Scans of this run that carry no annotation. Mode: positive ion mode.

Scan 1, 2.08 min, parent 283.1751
93.0693:22 107.0876:15 111.1129:21 133.0789:15 143.1004:17 179.0118:23 179.1167:17 181.0464:19 195.1171:31 199.1648:17 201.0278:16 217.1892:17 225.1136:17 239.1491:13 240.9957:14 241.0462:12 241.1400:16 241.2155:15 243.2249:11 244.2213:19 247.2438:14 252.1121:13 261.2298:23 263.2304:6 265.1361:20 265.2573:15 281.2064:13 283.1710:100

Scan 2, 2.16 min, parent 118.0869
118.0830:100

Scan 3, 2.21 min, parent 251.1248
191.1129:12 192.1031:8 206.1164:4 233.1557:7 249.1472:7 251.1285:100

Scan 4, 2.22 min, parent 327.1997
89.0582:46 99.0370:13 111.1116:6 120.0768:13 133.0867:33 149.0960:5 165.0328:10 177.1107:30 203.0717:11 205.1071:27 221.1355:15 222.1224:15 243.2265:10 249.2671:13 264.2501:19 266.1154:11 266.2067:23 267.1418:15 267.2496:16 269.1374:13 284.8694:12 285.0716:24 285.2930:27 292.1531:14 293.1076:11 311.1794:15 325.1608:13 327.1971:100

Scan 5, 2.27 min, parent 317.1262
133.0475:15 149.0587:100 150.0707:18 167.0676:54 177.0618:16 182.0620:18 183.0656:21 185.0805:32 187.1176:14 193.0551:15 194.0564:25 195.0602:23 197.0805:59 203.0680:14 209.0813:82 210.0785:29 218.0569:24 219.0989:30 221.0761:18 227.0923:75 233.0773:15 238.0711:18 251.0915:39 260.1476:15 264.0995:14 281.1052:36 299.1323:19 305.1544:17

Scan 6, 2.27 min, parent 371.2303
133.0851:100 139.0450:14 177.1064:23 186.0899:8 188.0481:15 221.1438:23 239.0693:16 249.0946:10 254.9102:6 263.1490:7 283.1705:28 285.0660:21 293.1754:4 303.1756:22 309.1562:15 311.1980:20 325.2111:15 327.2032:18 353.2203:10 355.2037:10 364.1554:19 369.1380:13 369.2955:20

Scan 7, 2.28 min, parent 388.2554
121.0960:8 161.0600:17 163.1181:23 177.1156:25 202.1042:16 207.1347:11 208.1532:4 209.0982:19 257.1339:22 283.1492:12 283.1719:14 292.1722:30 325.2170:8 327.2003:13 368.2076:13 370.8814:6 371.2245:86 371.7950:13 371.9783:4 372.2163:11 373.2326:15 385.1862:26 386.2126:22 388.2521:100

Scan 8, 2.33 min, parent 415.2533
89.0599:42 90.0608:16 93.0432:16 107.0488:19 133.0892:19 151.0997:18 177.1118:17 249.1196:21 251.0721:7 263.0491:16 265.0649:8 265.0987:14 294.1458:17 294.1805:12 324.1770:11 327.1946:12 329.2011:9 353.1678:11 355.2049:10 371.2356:9 399.2140:20 400.0990:11 400.2117:5 413.1857:12 413.2618:9 415.2586:100

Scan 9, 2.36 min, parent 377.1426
149.0511:9 215.1479:6 219.0846:8 225.0504:5 227.0702:9 245.1201:9 261.1287:9 262.1312:11 266.1306:8 293.1723:8 313.1482:9 317.1663:6 319.1311:20 320.1458:8 322.1682:5 337.1019:6 347.1100:6 349.2157:5 353.1640:9 355.1877:6 360.1589:7 369.0492:7 377.1441:100

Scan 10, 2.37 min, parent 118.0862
118.0884:100

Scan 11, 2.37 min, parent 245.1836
86.0921:72 95.0548:26 112.0822:21 124.0838:25 132.1055:10 153.0854:19 169.0909:18 169.1238:21 180.1396:29 189.1329:15 198.1279:16 211.1362:21 245.1822:100

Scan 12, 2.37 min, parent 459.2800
89.0638:59 91.0771:52 126.1006:73 165.0224:49 171.1201:75 175.1008:65 177.1086:62 183.0317:100 198.9981:72 216.0507:96 239.1402:79 266.1151:51 284.1812:44 295.1111:69 301.1072:49 327.1101:61 327.2147:65 328.2076:58 361.2106:48 370.2293:45 391.2088:86 399.2339:58 400.9456:86 410.9789:46 411.1299:80 415.2474:82 457.1828:80 457.2621:45

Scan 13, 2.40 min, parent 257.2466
137.0551:28 175.0114:28 193.1245:11 196.0926:10 199.1111:24 215.1922:11 219.2134:16 220.2120:12 221.1205:17 233.2084:20 239.1286:14 241.1451:6 257.2433:100

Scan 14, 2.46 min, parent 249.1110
146.9967:66 161.1050:65 163.1467:44 172.0533:73 177.0030:52 204.0806:74 213.1214:100 218.1299:55 219.1015:71 222.0518:76 231.0078:70 231.0975:95 233.0655:61 237.0318:46

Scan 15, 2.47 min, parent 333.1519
107.0457:5 119.0807:8 144.1250:7 149.0649:11 150.0589:8 171.0744:7 173.0540:8 181.0530:8 209.1124:6 215.1280:8 271.0403:3 271.1580:5 273.1429:6 287.1436:9 316.1684:10 317.2764:12 325.1363:5 331.1682:6 331.2118:8 333.1530:100

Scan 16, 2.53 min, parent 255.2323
86.1022:10 93.0727:40 97.0665:29 111.1140:24 129.0943:6 139.1123:13 157.1142:24 159.0437:24 159.1123:27 167.1377:35 170.0842:24 173.1281:16 186.1480:24 197.1908:34 215.0692:6 219.2137:100 220.2097:21 237.2188:46 238.2225:37 255.2353:80

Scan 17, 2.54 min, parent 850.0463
227.9195:11 228.9046:11 245.9308:9 246.9167:8 319.9333:6 321.0703:6 348.9676:7 357.0748:6 388.9729:9 404.0862:8 411.9283:9 451.9533:8 483.1653:6 523.9464:11 543.9590:12 563.9789:15 564.0414:8 655.9713:14 675.9693:18 676.9704:10 691.2151:11 694.0062:9 695.9880:10 807.9985:100 808.1672:6 809.0006:35 810.0273:11 850.0440:44

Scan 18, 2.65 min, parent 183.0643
97.0615:9 97.9689:11 100.1132:13 123.0423:23 140.0514:12 140.9515:12 155.0774:7 159.9683:18 161.9590:12 165.0891:8 170.0571:20 183.0669:100

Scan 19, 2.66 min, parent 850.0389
122.0773:6 175.9878:5 176.9885:4 275.9140:5 299.9342:8 302.1887:5 307.9744:5 319.9315:13 327.1016:5 339.9465:6 357.9547:5 359.9518:6 430.1596:5 431.9502:9 439.9943:6 451.9531:6 485.1623:5 527.1663:5 563.9803:5 566.9527:5 579.4980:5 605.2039:5 675.9811:13 693.9866:11 695.9979:8 807.9991:100 809.0142:15 810.0673:7

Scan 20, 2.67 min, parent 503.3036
89.0579:21 90.0645:13 133.0862:55 155.0279:13 163.0662:11 167.0630:11 177.1151:53 178.1087:34 181.0397:19 194.0903:18 221.1400:32 233.0442:12 237.1322:18 239.1594:15 265.0619:18 267.1560:15 267.1814:11 279.1220:13 283.1688:13 288.1081:13 297.1780:13 309.1940:17 327.1883:12 353.1554:21 357.0354:18 415.2588:22 500.2899:16 503.2975:100

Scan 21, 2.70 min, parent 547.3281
89.0583:33 133.0857:66 147.0833:16 176.0964:13 177.1139:54 182.0633:19 187.0734:14 193.1108:17 206.1118:11 213.0019:11 221.1373:29 263.1209:11 265.0472:11 267.1731:17 277.1719:15 291.1027:15 292.0709:30 307.1480:15 337.1068:16 339.1891:16 349.1508:14 353.2169:16 365.0923:15 407.0794:14 503.2301:12 545.1498:15 545.2120:27 547.3256:100

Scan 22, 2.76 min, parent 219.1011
174.0668:21 175.0733:10 189.0443:13 190.0874:10 201.1090:10 201.1620:10 213.9770:18 219.0981:100

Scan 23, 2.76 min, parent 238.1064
120.0797:72 164.0751:57 170.9861:53 181.0596:80 192.0979:100 193.1120:68 201.0825:81 219.0963:42 220.1194:47 238.1035:98

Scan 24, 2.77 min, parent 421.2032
95.0501:8 155.1138:7 157.0876:6 163.0782:5 167.0720:6 211.1035:4 246.0718:5 249.1091:9 250.1142:11 256.2771:2 279.0440:3 357.2017:1 376.2061:3 387.1586:3 395.1002:2 403.1799:2 405.1979:14 413.1955:5 419.1837:3 419.2360:3 421.1992:100

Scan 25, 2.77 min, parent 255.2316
95.0803:44 109.0979:22 129.0910:52 134.0984:24 137.1302:44 139.1151:36 167.1355:25 169.0175:21 179.1426:40 182.1658:45 185.1487:29 186.1574:40 195.0911:16 195.2186:25 199.0352:32 199.1751:31 219.2072:92 237.2220:100 238.9402:37 239.1164:47 243.9831:10

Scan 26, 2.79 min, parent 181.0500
141.9592:15 181.0514:100

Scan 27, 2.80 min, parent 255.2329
95.0841:37 105.0717:35 111.0801:41 115.0760:22 121.1025:69 123.1215:45 135.1196:50 139.1143:43 153.1271:46 163.1441:27 171.1518:31 181.0929:47 191.1478:32 195.1525:40 201.0332:22 215.2024:43 219.2063:76 233.0706:32 235.0986:31 236.2066:22 237.1225:17 237.1576:22 237.2244:100 238.2045:36 239.1319:51 240.1488:30 247.0424:38 251.9232:12

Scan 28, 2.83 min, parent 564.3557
87.0429:6 89.0560:9 98.9904:8 133.0863:26 175.0941:7 177.1139:22 177.1667:8 197.1339:6 234.1226:6 239.1504:7 249.1159:8 280.0680:7 302.8915:8 307.1594:11 318.0198:6 321.2010:7 327.1969:14 332.1533:8 353.2268:12 368.4565:7 393.1559:6 427.2065:8 503.3113:11 547.2567:7 547.3362:50 548.3431:20 561.2300:13 564.3639:100

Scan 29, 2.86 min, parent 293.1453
99.0426:41 113.0954:73 133.0774:56 173.1061:40 180.0814:56 183.1578:72 189.0493:100 190.0414:34 207.0582:56 214.9917:72 221.0775:40 227.1125:51 233.0757:28 234.0717:43 243.0212:45 251.0847:68 252.0882:53 267.2493:27 273.1540:46 275.2022:67 277.0885:47 280.1627:28

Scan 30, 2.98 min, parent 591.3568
89.0629:20 90.0605:18 117.0912:17 121.0957:21 131.0694:20 133.0851:65 177.1038:20 193.0906:20 197.0794:24 221.1447:43 245.1338:15 254.1970:18 257.1231:15 261.1199:15 283.1765:18 293.1334:16 295.1107:16 303.2037:19 317.1275:17 327.2185:17 353.2166:18 354.2246:15 371.2299:17 384.1752:15 408.1327:28 445.1847:29 446.2030:22 591.3651:100

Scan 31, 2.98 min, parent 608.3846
103.0405:37 117.0965:18 123.0513:20 131.0768:32 133.0830:38 175.0979:22 177.1108:25 199.0689:25 221.1373:25 225.0497:18 231.1235:19 233.1497:31 235.1140:21 267.1575:75 285.0683:20 293.1568:20 307.1272:24 313.1819:27 327.1331:19 349.1655:21 373.2390:20 401.1573:19 442.1494:19 517.2715:32 605.2159:23 605.3374:44 606.3533:28 608.3769:100

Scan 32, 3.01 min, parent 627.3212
139.0682:17 151.0400:22 151.0752:25 201.0566:19 201.1258:21 209.0768:20 225.1107:17 226.1271:33 257.0377:19 271.1042:18 285.1279:25 293.0049:24 293.1290:21 294.1401:22 303.0912:30 315.1541:32 328.1682:19 351.0775:28 358.1397:21 365.1065:19 365.1788:18 365.2167:37 366.1880:20 369.2114:17 441.1556:19 561.1128:19 569.3215:17 627.3159:100

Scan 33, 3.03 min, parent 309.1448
81.0680:12 82.0715:8 136.0800:13 178.0946:12 181.0933:11 183.1124:9 190.9574:14 193.0850:11 201.1621:6 212.0738:11 213.0805:11 215.1496:13 216.9853:6 221.1008:10 235.7835:4 245.0899:7 249.0983:10 249.1451:9 251.2432:17 261.0514:5 263.1018:7 264.0990:9 291.1048:12 307.1059:6 307.1516:62 307.1976:8 307.2527:10 309.1432:100

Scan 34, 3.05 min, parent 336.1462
131.0708:41 145.0856:43 156.1323:40 175.0945:58 179.0717:35 197.1183:100 213.0520:37 228.1043:36 235.1244:33 246.1015:47 247.1111:45 259.1272:31 280.1522:55 289.0766:39 291.1670:40 311.1892:33 315.1468:20 318.1402:23 320.0934:38 331.2052:21 336.1472:63

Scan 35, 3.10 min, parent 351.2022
89.0600:95 133.0816:96 137.0918:46 190.0883:55 191.0252:78 193.0419:89 207.0481:65 209.1264:69 233.0788:68 236.1419:39 251.1265:100 251.1579:91 257.1612:43 283.1829:42 295.0883:43 299.0763:35 303.1834:74 309.2036:91 310.1646:54 313.1809:29 317.1127:80 331.1375:67 334.2069:37 335.1263:47 335.2204:40 343.0468:39 349.1606:47 349.1947:31

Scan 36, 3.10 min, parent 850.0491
136.0760:5 196.0904:4 209.0847:3 258.9745:4 262.1035:4 302.9209:4 304.1261:4 308.1662:5 339.9366:4 348.9739:6 391.1147:4 403.0683:4 423.2393:3 432.9092:5 433.0778:4 451.9554:8 471.9584:4 512.2417:4 547.1721:4 583.9657:5 599.3000:5 657.2098:4 675.9730:11 740.2203:4 808.0048:100 809.0122:17 810.0073:4 850.0447:36

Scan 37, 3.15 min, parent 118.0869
118.0656:24 118.0873:100

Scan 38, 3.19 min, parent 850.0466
145.9410:4 164.9608:5 175.9953:5 179.0365:3 185.9516:5 195.1061:3 226.9150:3 227.9294:3 248.9195:5 267.0122:4 297.9279:4 319.9368:3 325.0825:4 460.9763:5 472.9516:6 473.2649:4 523.9550:4 543.9619:8 544.9539:5 639.1793:3 647.3732:4 667.2507:3 675.9855:11 695.9725:6 807.9984:100 809.0110:17 810.0254:3 850.0406:25

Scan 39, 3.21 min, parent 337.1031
84.0233:5 91.9107:1 157.0534:3 186.1748:2 200.0578:4 217.0473:3 221.1176:4 231.0853:2 235.1660:3 267.1077:2 277.0767:3 277.1027:3 279.1524:4 283.0805:3 283.1833:5 287.1481:4 301.1659:3 311.1970:3 313.2049:3 315.1952:2 317.2020:2 319.1493:2 319.1956:5 321.1794:2 335.1461:2 335.1822:32 335.2787:3 337.1048:100

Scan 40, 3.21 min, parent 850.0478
95.0418:4 133.1010:8 175.9744:4 245.0033:4 248.9130:4 249.9022:4 275.9312:4 280.1696:4 291.9420:3 299.9216:6 323.1764:4 342.9622:4 347.1442:4 365.1797:4 444.1068:6 457.0702:4 461.9886:4 471.9726:6 543.9614:7 563.9644:13 568.2060:4 593.0228:4 641.1838:4 675.9865:16 807.9216:5 808.0099:100 809.0162:8 850.0569:35

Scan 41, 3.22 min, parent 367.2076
120.0447:7 159.0780:14 179.1080:8 182.0672:7 195.0992:10 203.1173:9 206.0641:11 223.0762:5 227.1630:7 239.1187:6 245.1103:8 249.0627:8 251.1840:6 269.1359:7 274.0397:11 289.1456:7 302.1987:9 309.1688:5 311.1849:9 329.2054:6 333.1423:11 339.2384:6 347.1779:7 349.1984:17 351.2090:9 365.1352:50 365.1856:17 367.2036:100

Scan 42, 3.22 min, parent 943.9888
129.0728:12 177.0590:13 184.1705:8 205.0874:11 211.1517:8 237.1355:7 247.0555:10 287.1395:10 296.1284:7 301.1672:8 338.1779:8 339.2071:12 388.1678:8 402.1275:7 432.2487:8 435.2594:8 441.1136:8 500.0804:9 547.2508:10 569.2555:7 583.2037:9 631.2405:8 719.2659:7 907.3182:11 913.2998:9 918.4520:7 941.2900:8 943.9988:100

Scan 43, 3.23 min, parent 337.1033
113.9375:2 121.0619:5 201.1236:7 203.1420:7 207.1358:4 223.1363:5 243.0943:4 255.0623:6 261.1125:4 279.0948:4 302.1704:3 305.0782:5 309.1016:7 317.1663:4 318.1874:3 319.1127:4 319.2565:4 335.1883:19 337.1043:100

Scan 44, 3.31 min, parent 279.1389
123.0473:47 137.0637:84 143.0846:70 145.0666:82 149.0557:30 165.0541:43 165.1106:45 165.1746:58 178.0804:37 187.1438:47 191.0776:96 195.0972:32 199.0702:18 199.1484:24 201.0412:42 202.1303:63 207.0865:59 210.0636:64 211.0785:41 213.0745:87 224.0787:43 225.0842:59 233.0966:45 233.1313:31 250.0893:34 261.1889:57 267.0890:58 277.2208:100

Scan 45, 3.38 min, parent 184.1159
113.0600:26 119.0540:5 137.1372:34 149.0948:26 155.0746:20 156.0770:15 159.9693:26 161.1004:59 167.9004:13 184.1141:100

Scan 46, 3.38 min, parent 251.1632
131.0999:10 179.1077:11 209.0769:14 209.1380:8 217.1465:12 246.1073:11 251.1604:100

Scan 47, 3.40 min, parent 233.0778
125.0612:60 135.9750:80 153.1206:73 156.0773:54 173.1396:83 186.1816:100 201.0448:79

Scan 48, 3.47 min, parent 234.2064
111.0552:16 186.1960:6 216.1931:7 217.1052:12 234.2035:100

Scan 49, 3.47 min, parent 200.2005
115.1154:22 129.1099:3 139.0453:25 155.0694:17 179.0026:14 200.2043:100

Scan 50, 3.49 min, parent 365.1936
107.0882:11 109.0628:15 110.9571:8 131.0735:12 143.0831:13 163.0816:12 167.0779:7 177.0921:8 177.1083:11 193.1149:5 232.1495:8 233.1077:8 245.1547:6 265.1100:7 269.1971:6 283.1342:10 305.1775:5 307.1622:13 309.1560:3 317.1143:7 327.1494:7 328.2108:6 330.2504:10 336.1935:9 349.2040:8 363.1621:17 363.1882:17 365.1916:100

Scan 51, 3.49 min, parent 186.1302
163.1146:24 163.9338:16 186.1302:100

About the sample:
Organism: Homo sapiens
Instrument: maXis
Preparation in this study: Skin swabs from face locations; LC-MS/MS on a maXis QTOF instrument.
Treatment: Colgate facial cleanser
Time: day 14, 24 hours after use
Material: facial skin swab
Data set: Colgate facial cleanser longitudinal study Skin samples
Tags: Facial cleanser, skin, temporal
MassIVE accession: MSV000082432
